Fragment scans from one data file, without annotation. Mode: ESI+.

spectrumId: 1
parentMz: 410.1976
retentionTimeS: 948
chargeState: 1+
# m/z	rel. int.
206.1003	100.0
201.1191	88.4
70.0643	63.7
86.0976	56.5
117.0743	52.6
180.1098	43.0
195.0833	35.5
120.0793	35.1
267.0569	33.3
119.0752	33.0
118.0764	28.8
182.0778	26.6
224.9397	25.8
165.0534	25.4
258.1378	24.8
350.2690	24.8
116.0688	24.5
170.9440	24.4
199.0200	24.2
148.0577	23.9
247.1071	22.6
187.0889	22.4
285.0938	22.1
197.1159	21.4
330.1198	20.8
248.0860	20.5
268.1529	19.7
204.1027	17.1
$$$$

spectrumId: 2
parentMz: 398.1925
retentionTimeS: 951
# m/z	rel. int.
184.0724	100.0
104.1068	89.9
258.1090	10.9
380.1841	9.2
398.1896	8.7
257.1346	6.8
181.1091	6.4
261.1419	6.3
222.0664	5.8
140.0658	5.5
191.0518	4.7
224.0610	4.5
188.0751	4.2
$$$$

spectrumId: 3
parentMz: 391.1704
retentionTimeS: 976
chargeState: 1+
# m/z	rel. int.
120.0798	100.0
380.1912	97.3
116.0731	87.4
287.1569	74.8
313.1175	74.0
353.1411	68.7
209.1414	58.3
217.0581	54.8
139.1108	54.0
181.0079	50.4
329.1290	45.0
237.0451	44.5
176.9818	43.6
238.1609	43.4
373.1437	36.9
382.6581	36.5
259.9443	35.2
291.1180	34.5
160.0409	33.9
215.1216	33.8
347.1048	32.9
215.9954	31.6
216.0591	31.5
240.9687	28.9
215.0866	28.9
166.0661	27.4
300.8895	26.1
102.0552	25.7
$$$$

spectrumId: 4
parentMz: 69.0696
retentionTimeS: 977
# m/z	rel. int.
42.0341	100.0
40.9884	8.4
42.3237	4.3
$$$$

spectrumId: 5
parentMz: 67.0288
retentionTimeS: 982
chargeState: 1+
# m/z	rel. int.
40.0189	100.0
67.0279	27.1
52.7478	5.8
41.0403	5.4
$$$$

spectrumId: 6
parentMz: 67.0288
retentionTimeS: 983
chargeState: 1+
# m/z	rel. int.
40.0190	100.0
67.0291	80.4
41.0386	32.1
40.9690	14.3
65.0138	7.9
$$$$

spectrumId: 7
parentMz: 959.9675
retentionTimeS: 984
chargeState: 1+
# m/z	rel. int.
815.3494	100.0
780.6969	91.1
706.3995	89.5
857.7480	48.2
693.2863	40.3
895.7366	33.1
815.4294	21.0
867.4050	16.9
868.0929	12.3
870.1417	10.9
830.7344	5.4
$$$$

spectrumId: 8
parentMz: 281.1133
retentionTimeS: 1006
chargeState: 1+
# m/z	rel. int.
263.0112	100.0
214.0149	77.3
86.0950	71.1
121.0605	66.7
98.0579	65.8
231.0423	65.0
182.0755	63.5
192.9841	60.1
122.0797	58.7
109.0989	56.1
167.9535	53.3
203.0518	49.4
72.0801	40.8
195.9539	40.7
234.9883	39.5
213.1198	39.3
152.0646	37.8
125.0206	35.0
97.9680	34.9
250.1662	31.3
58.9951	30.6
237.9543	29.8
196.1059	26.3
219.8810	21.4
218.0678	20.8
175.1441	19.7
188.0433	14.8
70.0629	14.5
$$$$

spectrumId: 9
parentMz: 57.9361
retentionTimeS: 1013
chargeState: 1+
# m/z	rel. int.
57.9349	100.0
42.0344	82.7
43.0427	59.5
$$$$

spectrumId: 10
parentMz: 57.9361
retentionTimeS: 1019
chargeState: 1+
# m/z	rel. int.
57.9351	100.0
42.0345	83.5
56.0496	7.3
55.9345	5.2
43.0415	4.5
$$$$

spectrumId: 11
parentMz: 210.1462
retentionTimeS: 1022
# m/z	rel. int.
131.0725	100.0
130.0636	75.3
132.0748	22.7
123.0531	12.3
129.0586	11.8
124.0738	6.6
164.1437	6.1
156.9578	6.1
164.0645	5.9
176.0112	5.3
147.0519	5.3
136.1123	4.9
134.9743	4.7
$$$$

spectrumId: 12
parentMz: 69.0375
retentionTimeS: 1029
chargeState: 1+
# m/z	rel. int.
41.0392	100.0
69.0339	77.4
42.0338	54.2
54.0339	32.8
55.9342	15.6
41.0527	12.9
53.0573	9.2
42.3286	7.3
$$$$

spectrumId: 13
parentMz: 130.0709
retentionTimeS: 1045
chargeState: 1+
# m/z	rel. int.
56.9427	100.0
72.9375	16.2
55.9347	11.6
77.0389	9.6
103.0535	9.5
42.0350	7.3
71.9290	7.1
69.9366	4.9
100.9555	4.8
65.9407	4.8
67.9345	4.7
$$$$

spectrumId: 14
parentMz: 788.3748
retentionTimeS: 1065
# m/z	rel. int.
788.3746	100.0
730.8384	3.4
673.2977	3.0
780.3546	2.8
630.3293	2.1
632.8325	1.8
626.1131	1.5
225.0995	1.5
681.3074	1.4
410.2029	1.3
731.8733	0.7
276.1357	0.7
664.4398	0.7
201.8945	0.6
$$$$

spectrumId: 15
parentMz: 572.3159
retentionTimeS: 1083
# m/z	rel. int.
487.2237	100.0
572.3118	85.5
186.1208	33.8
294.1799	32.0
278.2445	29.5
488.2164	28.1
426.6895	26.4
483.5524	25.7
476.2823	24.2
555.7540	24.0
521.2324	23.1
225.1005	22.4
526.9023	21.2
442.1972	20.1
317.0237	19.6
485.7286	18.8
460.8958	18.6
315.0163	17.5
128.0573	17.4
212.0994	17.0
480.3669	16.8
492.1895	16.5
396.9950	15.1
516.2416	15.0
417.1457	14.6
489.5419	14.3
514.2322	13.6
367.1554	13.5
$$$$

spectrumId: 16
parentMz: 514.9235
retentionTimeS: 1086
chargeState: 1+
# m/z	rel. int.
86.0951	100.0
415.1905	85.6
120.0787	80.7
506.7278	75.5
497.2226	70.0
498.3094	63.4
70.0663	62.7
130.0496	59.1
496.9088	57.4
496.2386	57.1
72.0809	56.2
215.0785	55.8
300.1632	55.6
497.1040	55.6
508.2512	55.3
362.1830	53.0
254.9829	52.9
474.2273	51.8
401.1894	49.4
514.9273	48.7
400.1891	48.0
114.0575	46.8
319.1392	45.8
112.0874	45.8
321.0770	43.9
390.2079	41.2
131.0886	40.0
357.7218	39.5
$$$$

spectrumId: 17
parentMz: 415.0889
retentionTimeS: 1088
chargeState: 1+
# m/z	rel. int.
415.0845	100.0
147.1114	22.8
84.0427	22.7
391.1651	22.0
333.0955	20.7
241.0391	19.0
119.0836	16.4
70.0639	16.4
87.0548	15.6
267.1122	14.7
137.0442	13.7
293.1345	12.6
72.0806	12.5
112.0874	12.4
303.8783	12.0
157.0970	12.0
185.0896	11.4
309.1253	10.6
241.0957	10.1
88.0360	10.1
272.1230	10.0
157.1358	9.9
289.1624	9.7
215.1399	9.6
327.1420	9.4
45.0340	9.0
168.0612	8.8
366.1974	8.6
$$$$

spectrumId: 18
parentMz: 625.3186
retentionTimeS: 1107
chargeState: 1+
# m/z	rel. int.
625.3191	100.0
110.0689	17.3
159.0871	12.2
607.2914	12.0
608.2863	11.9
293.1575	11.0
252.1599	8.8
324.1389	8.8
391.1802	8.6
120.0791	8.4
456.0365	7.8
512.2165	7.4
617.2864	7.1
588.7521	7.0
353.1379	6.4
334.1352	6.4
409.2270	6.0
306.0367	5.5
622.6788	5.5
237.1354	5.1
407.1859	5.1
597.3124	5.0
393.1303	4.8
137.0692	4.3
232.1587	4.2
166.0564	4.1
598.2750	4.1
337.0868	3.7
$$$$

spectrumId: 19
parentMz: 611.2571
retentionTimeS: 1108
# m/z	rel. int.
611.2534	100.0
324.1408	68.3
296.1469	44.7
596.1154	25.1
566.1539	25.0
398.1854	21.0
116.0670	19.6
398.6783	18.4
594.3477	18.4
347.0121	18.2
529.0687	16.0
72.0800	15.2
324.0714	15.1
170.0566	15.1
356.0678	14.5
402.9752	13.9
106.9642	11.2
355.0721	10.9
391.1594	9.8
581.7500	9.6
221.0815	9.2
306.1266	9.1
457.1711	9.1
110.0716	9.0
251.0968	8.8
474.2032	8.6
565.0378	8.5
315.1357	8.2
$$$$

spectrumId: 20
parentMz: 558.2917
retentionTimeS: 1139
# m/z	rel. int.
110.0716	100.0
186.1225	87.3
313.1847	62.3
487.2380	46.5
486.9010	29.2
333.1667	27.8
72.0814	26.8
517.5873	26.7
520.2667	24.6
552.2719	24.5
225.0930	21.9
480.8983	20.8
185.1260	18.2
517.2466	17.4
127.0833	17.1
101.0725	16.6
115.0877	16.4
487.5799	14.9
523.9213	13.9
405.6980	13.8
523.5880	13.8
552.4960	13.5
42.9604	13.2
187.1230	12.9
438.1981	12.8
514.2570	12.6
152.0792	12.3
324.1571	12.0
$$$$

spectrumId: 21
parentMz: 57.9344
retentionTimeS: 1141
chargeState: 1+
# m/z	rel. int.
57.9351	100.0
42.0345	30.7
43.0422	10.2
55.9339	2.0
$$$$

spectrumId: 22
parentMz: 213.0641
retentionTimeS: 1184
# m/z	rel. int.
169.0794	100.0
127.0324	41.6
125.0544	24.8
139.0067	23.6
171.0224	20.8
126.9154	19.2
133.0238	18.1
70.0660	16.8
43.0561	16.7
85.0234	16.7
114.9993	15.0
86.9906	13.1
101.0168	12.9
108.9944	12.0
65.9818	10.6
149.0289	10.3
155.0269	10.1
131.0164	10.0
69.9647	9.7
195.0908	9.1
157.0025	9.1
185.0807	9.1
195.0774	8.9
83.9304	8.3
99.1037	8.3
136.9357	7.9
123.0104	7.7
40.9702	7.7
$$$$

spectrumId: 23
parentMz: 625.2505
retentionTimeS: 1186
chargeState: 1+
# m/z	rel. int.
379.1022	100.0
321.0587	70.0
437.1472	45.3
361.0884	44.2
380.1053	16.7
326.0560	14.0
493.2800	11.3
242.0690	8.9
419.1336	8.5
569.0958	8.3
579.7382	8.1
180.0476	7.0
511.0349	6.8
395.2284	6.3
401.0959	6.1
380.0777	4.8
232.0938	4.7
545.2834	4.6
230.0232	4.5
483.8501	4.4
395.0754	4.4
545.1295	4.0
$$$$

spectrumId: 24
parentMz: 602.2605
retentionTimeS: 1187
# m/z	rel. int.
602.2618	100.0
357.1189	47.2
426.2291	39.8
299.0793	30.4
70.9792	14.5
209.0792	14.2
427.2101	13.7
417.1005	12.1
165.0902	10.7
397.1408	10.1
185.0880	9.4
129.1048	8.3
265.1033	8.1
545.5583	8.0
514.2815	7.6
164.1251	7.3
330.2018	7.2
518.7545	7.0
467.3186	7.0
400.1651	6.9
414.0275	6.5
242.9435	6.4
411.9625	6.2
540.5592	5.9
557.1611	5.8
405.0418	5.7
353.0551	5.2
568.2235	5.0
$$$$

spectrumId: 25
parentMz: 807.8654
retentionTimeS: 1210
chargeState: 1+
# m/z	rel. int.
807.8568	100.0
500.0829	6.9
604.2337	5.4
330.1404	4.7
798.8635	4.4
721.8197	4.1
501.2254	3.6
146.1480	3.2
742.7793	2.7
427.1823	2.6
723.0890	2.5
447.1675	2.4
368.1513	2.3
754.8214	2.1
471.1212	2.1
752.4228	2.0
354.1408	1.8
596.1857	1.7
789.8510	1.7
505.2088	1.6
197.0503	1.4
633.2673	1.2
570.3134	1.2
65.0222	1.1
391.0130	0.9
$$$$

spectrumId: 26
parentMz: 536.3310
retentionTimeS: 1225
# m/z	rel. int.
536.3291	100.0
293.1626	16.9
508.3398	16.8
530.7984	16.7
86.0961	15.2
462.0425	13.2
450.5276	11.8
331.1209	9.9
167.0918	9.7
399.1196	9.6
96.0438	8.5
311.0714	7.8
297.1968	7.4
394.2499	7.4
488.2565	6.8
250.0412	6.7
482.4055	6.7
285.2006	6.2
420.0341	6.1
85.0381	5.9
470.2706	5.8
336.1235	5.8
509.3434	5.5
326.9648	5.5
490.2596	5.5
126.9647	5.5
515.4794	5.4
520.2950	5.3
$$$$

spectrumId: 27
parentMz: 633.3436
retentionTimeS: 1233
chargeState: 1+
# m/z	rel. int.
500.9324	100.0
568.8311	73.6
556.7321	61.8
576.6633	59.3
370.0454	59.0
496.6895	57.8
144.0723	44.5
627.3416	44.2
474.2255	41.0
368.8184	32.4
625.7926	32.1
501.5800	31.9
617.7517	30.2
429.2139	23.9
528.1397	23.4
353.9319	23.4
335.6739	23.0
534.2629	22.4
438.4360	21.9
365.0549	20.1
385.1444	19.6
456.0381	17.3
461.0393	17.0
525.1926	15.3
474.3421	14.7
525.8861	14.2
530.0448	12.4
413.1267	11.8
$$$$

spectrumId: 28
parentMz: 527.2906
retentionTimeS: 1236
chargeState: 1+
# m/z	rel. int.
527.2938	100.0
344.0707	56.7
409.2176	48.7
412.6765	48.4
225.0913	43.3
503.8612	41.0
214.1484	34.7
505.4326	33.3
332.1521	33.1
319.0957	29.4
358.1294	29.1
501.2542	28.4
84.0825	26.3
289.0879	25.4
406.2082	25.4
361.0037	25.3
501.7489	24.9
430.2361	23.3
479.1389	22.9
493.1239	20.2
283.1493	17.1
415.1056	16.9
498.1357	16.7
386.1720	16.2
258.0939	15.5
333.1922	14.8
476.1857	14.5
120.0814	13.6
$$$$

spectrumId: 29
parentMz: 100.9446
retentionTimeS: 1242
# m/z	rel. int.
72.9371	100.0
55.9346	20.4
55.0547	13.2
44.0500	4.2
$$$$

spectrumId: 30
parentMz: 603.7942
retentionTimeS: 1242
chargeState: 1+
# m/z	rel. int.
603.7971	100.0
186.1229	23.6
514.5256	19.1
591.5633	18.3
110.0707	18.2
541.6877	18.0
70.0642	16.4
377.1994	16.4
474.6788	15.1
594.2946	14.7
597.5653	14.5
522.5440	14.1
597.5912	13.6
575.6890	13.5
524.7035	13.1
341.1750	12.8
229.1080	11.8
511.7440	11.6
586.2363	11.2
200.1310	10.9
589.2390	10.7
575.2753	10.3
512.2083	10.0
506.1783	10.0
477.1742	9.8
381.1345	9.6
389.1308	9.6
147.0735	9.6
$$$$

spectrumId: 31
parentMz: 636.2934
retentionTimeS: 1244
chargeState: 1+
# m/z	rel. int.
636.2858	100.0
627.7772	64.8
558.2379	42.5
563.1919	37.9
579.2702	26.6
378.0116	25.3
592.2244	21.1
557.2086	20.8
380.0296	20.4
485.0153	19.5
389.9721	19.0
518.2579	17.7
596.7442	17.6
527.2482	16.5
376.0808	15.5
615.2619	14.5
593.2589	14.3
564.9952	14.3
593.1867	14.2
601.2714	12.6
618.7263	12.3
567.3304	12.1
612.2931	12.0
542.7405	12.0
517.2807	11.6
327.1342	10.2
605.0714	9.8
619.0833	9.6
$$$$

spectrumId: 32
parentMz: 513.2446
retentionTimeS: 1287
# m/z	rel. int.
513.2446	100.0
475.2300	72.7
337.1059	57.5
507.5746	48.4
474.9049	48.1
112.0861	36.1
508.2421	33.8
507.2433	26.2
129.1004	25.9
503.2353	24.7
480.2150	24.6
483.5650	24.5
504.7109	24.0
508.5738	22.9
187.0547	19.6
259.1111	18.3
488.2317	16.8
472.2242	16.4
426.1353	16.1
113.0692	15.3
399.1911	15.0
351.0275	14.8
459.2245	14.3
276.1677	13.5
479.5702	13.2
501.9126	13.1
288.0994	12.9
475.5680	12.7
$$$$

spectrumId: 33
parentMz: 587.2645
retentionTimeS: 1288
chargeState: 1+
# m/z	rel. int.
74.0605	100.0
539.2565	91.9
429.1771	56.5
569.2496	53.8
360.1528	47.2
289.1626	37.5
440.2015	25.3
143.0816	22.7
401.1852	20.1
189.0854	17.3
342.1421	16.8
411.1605	16.5
560.2418	16.4
231.1084	16.3
332.1607	16.3
389.6709	16.1
86.0943	15.8
175.1169	15.2
452.2286	15.1
525.1728	14.6
327.1323	14.6
161.0897	14.5
249.1221	14.4
152.0813	14.2
331.6831	13.5
420.1902	13.1
551.7178	13.0
314.1517	12.5
$$$$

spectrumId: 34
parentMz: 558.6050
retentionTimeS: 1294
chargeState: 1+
# m/z	rel. int.
110.0710	100.0
558.6039	70.6
486.9025	62.4
487.2396	50.8
480.9012	30.8
352.1609	25.2
187.1070	23.3
487.5710	22.5
481.2342	20.3
215.1008	14.3
552.5991	12.9
552.9263	12.6
216.0949	11.9
334.1531	11.2
523.5882	10.0
116.0692	8.9
225.0954	8.4
523.9142	7.4
382.2173	7.2
542.8553	7.0
553.2775	6.8
175.1171	6.7
104.0538	6.6
200.0995	6.5
111.0719	6.3
428.9665	6.0
370.1761	6.0
129.0649	5.7
$$$$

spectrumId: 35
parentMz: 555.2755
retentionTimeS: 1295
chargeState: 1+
# m/z	rel. int.
537.2797	100.0
110.0706	50.8
537.7737	42.3
257.1389	30.8
525.7462	30.6
546.2550	27.1
495.2866	19.1
546.7540	19.0
414.1841	16.8
285.1343	15.9
197.1247	15.3
245.1378	14.5
545.7567	13.1
486.7192	12.7
465.5704	12.7
376.8062	12.4
540.2531	12.1
188.0718	12.1
201.1253	12.0
534.2715	11.9
262.1489	11.8
508.9173	11.5
538.2671	11.2
460.2465	11.0
93.0450	10.8
153.0519	10.8
547.2659	10.8
511.2495	10.5
$$$$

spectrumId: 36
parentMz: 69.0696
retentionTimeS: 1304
# m/z	rel. int.
54.0341	100.0
41.0385	50.2
42.0354	40.7
51.7890	12.6
51.7972	5.4
$$$$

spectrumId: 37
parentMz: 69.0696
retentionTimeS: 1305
# m/z	rel. int.
41.0396	100.0
49.9879	49.1
54.0327	27.4
42.0351	16.1
$$$$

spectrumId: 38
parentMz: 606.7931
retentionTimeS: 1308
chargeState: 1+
# m/z	rel. int.
606.7914	100.0
409.2478	35.3
592.7747	27.1
529.2524	25.8
597.7861	25.4
558.5609	24.2
565.2272	24.0
315.1486	23.0
44.0497	22.7
591.7762	20.4
576.7731	20.3
412.1756	20.2
504.7590	17.8
171.1149	17.2
492.2723	17.2
188.0297	17.2
598.2766	16.1
408.9993	15.8
164.1221	15.3
115.0877	15.2
597.3323	15.2
567.2626	13.8
582.5752	13.8
414.7318	13.6
195.0715	12.9
389.1808	12.5
554.2837	12.5
196.1131	12.4
$$$$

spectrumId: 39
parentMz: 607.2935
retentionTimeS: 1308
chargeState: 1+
# m/z	rel. int.
549.2522	100.0
470.7303	90.0
589.2026	89.7
505.2691	83.5
598.7687	79.9
603.6888	77.3
543.7453	76.9
442.7232	74.2
598.2829	71.6
561.6870	71.3
409.2494	65.1
167.1152	61.4
431.1841	49.7
571.2274	48.1
504.7469	44.8
528.7393	43.7
573.7777	43.0
577.3004	43.0
175.0874	42.9
577.2703	39.3
95.0880	36.0
203.1022	35.8
184.1504	33.9
319.0518	33.5
414.1494	33.4
402.1626	32.6
199.0980	32.1
427.7469	32.0
$$$$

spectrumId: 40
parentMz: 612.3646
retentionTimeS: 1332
# m/z	rel. int.
612.3641	100.0
318.0509	9.8
60.0553	6.2
87.1015	4.3
603.3533	4.3
515.2729	4.0
353.2552	3.6
518.7968	3.5
357.0706	3.4
104.0507	3.0
175.1098	2.9
86.0964	2.7
480.3171	2.7
476.3300	2.6
331.2012	2.5
71.0676	2.5
308.1753	2.4
527.8085	2.4
433.0867	2.3
573.6008	2.3
115.0510	2.3
609.3525	2.3
532.1204	2.2
195.0847	2.1
550.1041	2.0
604.3486	1.9
268.1264	1.9
371.1538	1.9
$$$$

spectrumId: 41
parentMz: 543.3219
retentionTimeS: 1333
# m/z	rel. int.
543.3165	100.0
415.2382	25.4
84.0436	25.0
112.0849	18.9
525.3257	17.9
249.1073	16.5
414.2341	15.9
104.0503	14.0
164.0648	12.7
396.0108	12.2
396.0295	12.0
199.0675	10.9
513.6934	10.9
336.0614	10.2
129.0998	10.0
531.8360	10.0
525.1211	10.0
440.9900	9.0
483.1211	8.9
232.1451	8.2
333.1468	7.8
424.2286	7.6
73.0849	7.0
452.2406	6.3
187.0709	6.0
426.2370	5.9
327.1703	5.9
240.1430	5.7
$$$$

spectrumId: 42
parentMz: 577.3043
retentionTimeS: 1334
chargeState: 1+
# m/z	rel. int.
533.3068	100.0
240.1338	62.9
214.1009	37.9
561.7249	37.3
556.7935	37.1
341.1891	34.6
430.2054	33.0
516.2914	30.0
448.2111	29.9
562.2194	29.1
487.6990	26.3
510.7050	26.1
424.2035	24.4
460.7787	23.7
283.1511	23.6
544.7637	23.1
531.7081	21.6
534.3081	21.1
559.1177	21.1
577.3076	20.7
42.0335	20.5
480.7368	20.4
568.2239	19.4
229.1130	19.2
251.0690	17.6
424.0667	16.9
276.1652	16.4
373.9623	15.7
$$$$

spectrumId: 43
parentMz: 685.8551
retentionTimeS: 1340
# m/z	rel. int.
685.8536	100.0
486.1779	8.2
674.5132	7.9
677.3415	7.5
630.0208	6.8
165.0564	6.1
460.9055	4.0
402.1836	3.9
225.1184	3.7
341.0604	3.7
306.1398	3.4
252.9403	3.1
676.8001	3.1
676.8580	3.0
302.0568	2.9
223.1548	2.3
587.7136	2.1
102.0532	2.0
356.0679	1.9
375.1901	1.9
400.2480	1.8
500.2694	1.7
572.2838	1.6
528.2767	1.6
355.0612	1.4
343.0174	1.4
631.2584	1.4
641.4044	1.3
$$$$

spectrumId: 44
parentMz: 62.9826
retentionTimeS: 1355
# m/z	rel. int.
46.0503	100.0
$$$$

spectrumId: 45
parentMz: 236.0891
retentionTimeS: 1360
# m/z	rel. int.
192.0970	100.0
162.8305	57.3
162.1254	44.3
124.0204	39.9
83.0493	37.7
43.0306	37.7
57.9354	35.6
191.9239	31.2
190.1578	28.5
174.9692	24.3
206.0140	10.5
192.1568	4.9
$$$$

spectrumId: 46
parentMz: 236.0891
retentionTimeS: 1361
# m/z	rel. int.
56.9647	100.0
189.0882	82.8
43.0561	79.2
148.1118	64.6
146.1012	54.9
147.0678	54.8
109.0377	48.6
98.9888	41.6
133.0469	33.4
194.9598	31.6
196.9543	24.6
151.0325	13.8
99.0099	7.1
122.0986	6.0
147.1136	4.9
$$$$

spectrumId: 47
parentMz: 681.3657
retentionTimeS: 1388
# m/z	rel. int.
681.3605	100.0
673.3747	10.7
623.0292	9.8
617.8143	8.2
333.1900	7.7
637.8488	6.1
265.1032	6.1
617.3075	6.0
439.2145	5.9
388.2196	5.7
614.8868	5.6
216.0941	5.6
672.3452	5.5
636.0359	5.3
535.3134	4.9
315.1540	4.7
537.5408	4.7
180.0637	4.6
672.2482	4.5
539.5503	4.3
453.7376	4.1
618.3149	4.0
129.1021	3.7
624.3461	3.5
618.1669	3.4
578.8750	3.2
602.0641	3.2
163.0302	2.9
$$$$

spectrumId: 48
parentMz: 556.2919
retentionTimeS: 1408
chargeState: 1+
# m/z	rel. int.
346.0170	100.0
431.9098	78.3
448.9207	76.8
58.0657	69.3
401.6791	57.0
216.0955	56.5
386.1744	55.7
109.0634	55.6
84.0770	55.2
435.1378	48.6
150.0160	47.4
419.0570	46.2
347.1862	39.3
502.7874	36.5
467.8966	31.7
464.0967	31.5
200.9993	30.5
540.6616	29.2
474.8399	27.4
294.1554	23.2
446.7189	22.6
243.1342	22.5
326.0439	21.4
427.4243	21.3
328.1345	17.8
498.2411	17.7
357.2032	17.2
340.9993	17.2
$$$$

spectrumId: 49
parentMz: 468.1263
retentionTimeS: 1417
# m/z	rel. int.
329.0920	100.0
450.1082	91.7
299.1393	57.7
298.1326	53.3
315.1309	38.5
332.1071	35.6
347.1021	33.8
141.1006	33.3
86.0944	30.2
287.1344	29.9
213.1555	29.7
178.0845	23.0
452.8802	22.4
165.0492	20.6
319.0958	19.2
420.0484	18.7
452.1737	18.5
341.1722	17.5
195.0912	17.4
433.6982	16.3
231.0621	16.2
379.6806	15.7
221.9502	15.6
385.8044	15.5
239.1595	14.5
353.0269	14.4
316.1385	14.3
293.0721	14.1
$$$$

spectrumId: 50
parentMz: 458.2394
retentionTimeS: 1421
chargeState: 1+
# m/z	rel. int.
70.0649	100.0
126.0531	53.3
283.1025	50.9
195.1119	50.0
239.1006	49.1
439.4478	45.5
409.7137	40.8
344.9689	40.1
182.0784	40.0
159.1089	39.4
395.1041	38.2
360.6838	38.2
221.0714	35.3
93.0451	33.3
441.1721	32.8
288.9546	31.2
305.1594	30.2
343.1174	29.0
239.1173	26.7
170.0922	26.0
171.0721	25.3
422.1638	24.7
196.1156	24.1
129.1002	24.0
302.1549	24.0
390.8144	22.9
187.1096	20.2
319.0309	19.8
$$$$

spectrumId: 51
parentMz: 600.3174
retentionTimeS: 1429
# m/z	rel. int.
140.0681	100.0
118.0848	18.8
141.0697	8.3
575.6885	7.2
561.7103	6.5
561.7365	6.3
532.7070	6.1
533.7086	6.0
408.1498	5.5
562.2197	5.4
555.2477	5.0
535.7546	5.0
261.1551	4.5
551.7518	4.5
585.3062	4.4
520.2784	4.2
$$$$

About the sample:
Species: Homo sapiens
MS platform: 6545 Q-TOF LC/MS
Study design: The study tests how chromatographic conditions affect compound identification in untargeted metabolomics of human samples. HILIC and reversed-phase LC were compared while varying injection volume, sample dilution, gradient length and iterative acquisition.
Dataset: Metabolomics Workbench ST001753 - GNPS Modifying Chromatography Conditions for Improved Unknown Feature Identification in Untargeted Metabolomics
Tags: GNPS
Accession: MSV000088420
